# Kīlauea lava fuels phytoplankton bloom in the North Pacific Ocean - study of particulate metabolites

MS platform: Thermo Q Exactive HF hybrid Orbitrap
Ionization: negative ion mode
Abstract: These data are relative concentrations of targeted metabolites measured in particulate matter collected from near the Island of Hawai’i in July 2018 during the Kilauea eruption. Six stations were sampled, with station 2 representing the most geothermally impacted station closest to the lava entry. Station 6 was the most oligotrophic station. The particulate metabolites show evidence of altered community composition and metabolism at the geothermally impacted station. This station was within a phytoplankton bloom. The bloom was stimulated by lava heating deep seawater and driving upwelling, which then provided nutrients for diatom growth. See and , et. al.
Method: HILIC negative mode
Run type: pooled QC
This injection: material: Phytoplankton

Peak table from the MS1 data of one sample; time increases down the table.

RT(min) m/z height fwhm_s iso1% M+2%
20.01 111.0189 6.6e4 8 - -
20.01 192.9718 6.3e4 7 - -
20.02 60.9672 3.0e5 14 - -
20.02 61.0091 8.7e4 13 - -
20.07 60.8694 3.6e5 11 - -
20.07 264.9431 8.9e4 42 - -
20.09 262.9017 7.2e4 6 - -
20.10 61.0270 2.3e5 12 - -
20.10 68.0129 2.1e5 14 - -
20.10 92.0243 1.8e5 11 - -
20.10 150.0665 1.2e5 9 - -
20.10 237.9044 9.3e4 11 - -
20.12 306.9002 9.4e4 26 - -
20.12 81.0446 9.3e4 22 - -
20.12 233.1546 8.9e4 10 - -
20.12 87.0076 8.4e4 53 - -
20.12 165.0186 6.5e4 10 - -
20.14 136.9392 6.2e4 10 - -
20.15 227.7460 1.2e5 17 - -
20.17 114.9352 3.3e5 29 - -
20.17 256.2365 1.3e5 143 - -
20.17 60.9785 1.2e5 8 - -
20.17 277.8906 7.0e4 5 - -
20.18 283.6374 9.5e4 376 - -
20.20 213.0737 2.7e5 7 - -
20.22 60.8694 3.6e5 6 - -
20.22 61.1146 3.6e5 5 - -
20.22 76.9902 2.8e5 229 - -
20.22 132.0558 2.8e5 20 - -
20.22 148.0508 1.9e5 7 - -
20.22 122.0349 1.7e5 6 - -
20.22 134.0350 1.4e5 20 - -
20.22 98.0236 1.2e5 11 - -
20.22 120.0557 9.5e4 17 - -
20.22 312.8758 9.4e4 35 - -
20.22 171.0668 9.0e4 11 - -
20.22 118.0401 8.9e4 9 - -
20.22 250.9248 7.7e4 22 - -
20.22 234.9474 6.5e4 12 - -
20.23 214.0806 2.7e5 54 - -
20.23 290.8665 9.5e4 37 - -
20.23 108.9363 6.6e4 18 - -
20.25 121.0509 1.2e5 23 - -
20.26 116.9334 2.1e5 208 - -
20.26 200.9116 1.0e5 33 - -
20.26 284.2681 9.6e4 12 - -
20.26 152.0345 8.2e4 50 - -
20.26 279.8896 7.5e4 14 - -
20.26 206.1629 6.6e4 20 - -
20.26 224.9270 6.5e4 9 - -
20.28 61.0359 1.7e5 18 - -
20.28 172.9762 1.1e5 95 - -
20.28 143.9147 7.3e4 10 - -
20.29 60.9474 1.8e5 19 - -
20.29 303.8766 1.1e5 17 - -
20.29 61.0051 9.7e4 14 - -
20.29 229.8876 7.8e4 10 - -
20.31 63.9996 9.7e4 7 - -
20.31 60.9734 8.7e4 6 - -
20.31 78.9579 7.2e4 8 - -
20.31 300.8682 6.9e4 7 - -
20.33 130.0402 8.8e4 6 - -
20.33 88.0029 7.6e4 8 - -
20.33 199.1699 5.5e4 10 - -
20.34 92.0243 1.7e5 6 - -
20.36 118.0401 6.2e4 4 - -
20.37 258.8832 1.0e5 56 - -
20.39 245.8934 8.2e4 8 - -
20.39 165.0186 8.1e4 8 - -
20.39 98.0236 7.7e4 20 - -
20.42 241.8951 1.4e5 55 - -
20.42 60.9740 1.2e5 37 - -
20.42 61.0074 1.2e5 25 - -
20.42 61.0099 1.0e5 12 - -
20.42 238.8699 7.6e4 9 - -
20.44 136.9392 5.8e4 12 - -
20.44 330.8587 5.1e4 9 - -
20.45 115.0754 3.2e5 109 - -
20.45 95.9791 8.6e4 19 - -
20.47 60.9672 2.9e5 7 - -
20.47 214.9334 1.4e5 52 - -
20.47 224.9270 7.1e4 14 - -
20.48 213.0737 2.6e5 16 - -
20.48 249.9704 1.1e5 71 - -
20.48 250.8943 9.7e4 26 - -
20.48 95.0239 6.6e4 6 - -
20.50 107.9331 1.0e5 18 - -
20.52 291.8692 1.6e5 48 - -
20.52 320.8641 8.7e4 11 - -
20.53 253.9029 1.5e5 26 - -
20.53 169.1227 6.2e4 19 - -
20.55 61.0032 1.4e5 6 - -
20.55 212.8724 6.5e4 7 - -
20.56 61.0269 1.9e5 26 - -
20.56 272.9246 1.8e5 55 - -
20.56 237.9044 9.7e4 30 - -
20.56 100.9846 7.6e4 7 - -
20.58 314.8817 1.9e5 76 - -
20.58 60.9573 1.6e5 17 - -
20.58 184.0069 5.9e4 7 - -
20.60 145.0511 8.4e4 5 - -
20.60 249.9120 6.8e4 21 - -
20.61 195.9193 8.8e4 17 - -
20.61 233.1546 6.1e4 10 - -
20.63 353.8502 9.5e4 12 - -
20.63 261.8917 8.6e4 27 - -
20.64 220.9167 9.7e4 17 - -
20.64 192.9338 7.6e4 9 - -
20.66 114.9352 3.0e5 15 - -
20.66 61.0102 1.2e5 10 - -
20.66 312.8756 9.0e4 4 - -
20.67 249.9705 1.0e5 50 - -
20.67 165.0187 5.6e4 6 - -
20.69 224.9272 6.5e4 5 - -
20.69 103.0390 6.1e4 9 - -
20.71 82.0286 1.6e5 12 - -
20.71 163.0618 1.2e5 15 - -
20.71 121.0508 1.2e5 15 - -
20.71 120.0558 9.3e4 10 - -
20.71 105.0447 8.1e4 8 - -
20.71 372.8716 6.8e4 8 - -
20.72 61.0359 1.7e5 46 - -
20.72 129.0547 8.4e4 35 - -
20.72 88.0029 5.9e4 8 - -
20.75 65.0133 1.4e5 7 - -
20.75 303.8765 1.1e5 36 - -
20.75 92.0243 9.6e4 13 - -
20.75 166.0502 6.5e4 8 - -
20.77 212.8724 4.9e4 13 - -
20.79 334.8645 9.4e4 10 - -
20.79 109.9409 8.8e4 11 - -
20.79 107.0491 8.5e4 20 - -
20.79 87.0076 8.4e4 29 - -
20.79 250.9250 8.0e4 20 - -
20.79 85.0284 7.7e4 13 - -
20.80 184.9374 2.5e5 115 - -
20.80 234.9473 8.4e4 23 - -
20.80 100.9846 7.4e4 12 - -
20.82 342.8526 1.1e5 11 - -
20.82 220.9167 9.1e4 8 - -
20.82 249.8838 8.8e4 16 - -
20.82 107.0241 8.6e4 10 - -
20.82 171.0668 7.9e4 12 - -
20.82 324.8554 6.7e4 8 - -
20.85 61.0027 1.6e5 14 - -
20.87 143.9147 7.9e4 13 - -
20.87 165.0186 6.1e4 15 - -
20.88 61.0090 1.0e5 18 - -
20.88 306.9002 7.7e4 19 - -
20.88 277.8908 6.9e4 13 - -
20.88 111.0189 6.8e4 9 - -
20.90 145.0511 1.7e5 17 - -
20.90 176.9562 1.6e5 62 - -
20.91 213.0737 2.2e5 11 - -
20.91 61.0269 2.0e5 18 - -
20.91 98.9657 1.5e5 19 - -
20.91 94.9631 1.1e5 12 - -
20.93 61.0094 9.5e4 18 - -
20.94 130.0401 1.4e5 8 - -
20.94 118.0400 1.1e5 17 - -
20.94 105.0447 8.0e4 7 - -
20.96 114.9352 3.3e5 18 - -
20.96 238.8701 7.6e4 29 - -
20.96 184.0069 7.5e4 7 - -
20.96 160.9785 6.4e4 9 - -
20.98 95.9791 9.2e4 33 - -
20.98 192.9339 8.8e4 28 - -
20.98 130.9827 6.2e4 22 - -
20.99 312.8759 1.6e5 8 - -
20.99 186.9328 7.9e4 8 - -
21.01 60.9474 1.5e5 23 - -
21.01 60.9745 9.5e4 7 - -
21.01 151.0393 6.3e4 7 - -
21.02 68.0129 1.5e5 21 - -
21.02 264.9431 8.2e4 22 - -
21.04 60.9567 2.1e5 40 - -
21.04 237.9045 1.1e5 11 - -
21.04 250.8942 8.8e4 17 - -
21.04 199.1700 7.9e4 19 - -
21.05 132.9833 2.7e5 4 - -
21.07 200.9116 7.6e4 11 - -
21.09 212.8345 1.1e5 39 - -
21.09 279.8897 7.6e4 7 - -
21.09 220.9167 7.3e4 15 - -
21.10 114.9352 3.6e5 9 - -
21.10 342.8529 8.9e4 9 - -
21.12 152.0346 7.3e4 8 - -
21.13 157.1227 2.8e5 403 - -
21.13 61.0270 2.1e5 19 - -
21.13 131.0354 1.8e5 7 - -
21.13 118.0400 1.1e5 8 - -
21.17 227.7439 1.3e5 22 - -
21.17 78.9579 7.8e4 20 - -
21.18 346.8722 3.0e5 49 - -
21.18 65.0132 1.8e5 10 - -
21.18 148.0509 1.5e5 7 - -
21.18 122.0346 1.1e5 9 - -
21.18 353.8501 9.0e4 9 - -
21.18 187.9305 6.7e4 9 - -
21.20 125.8992 3.6e5 62 - -
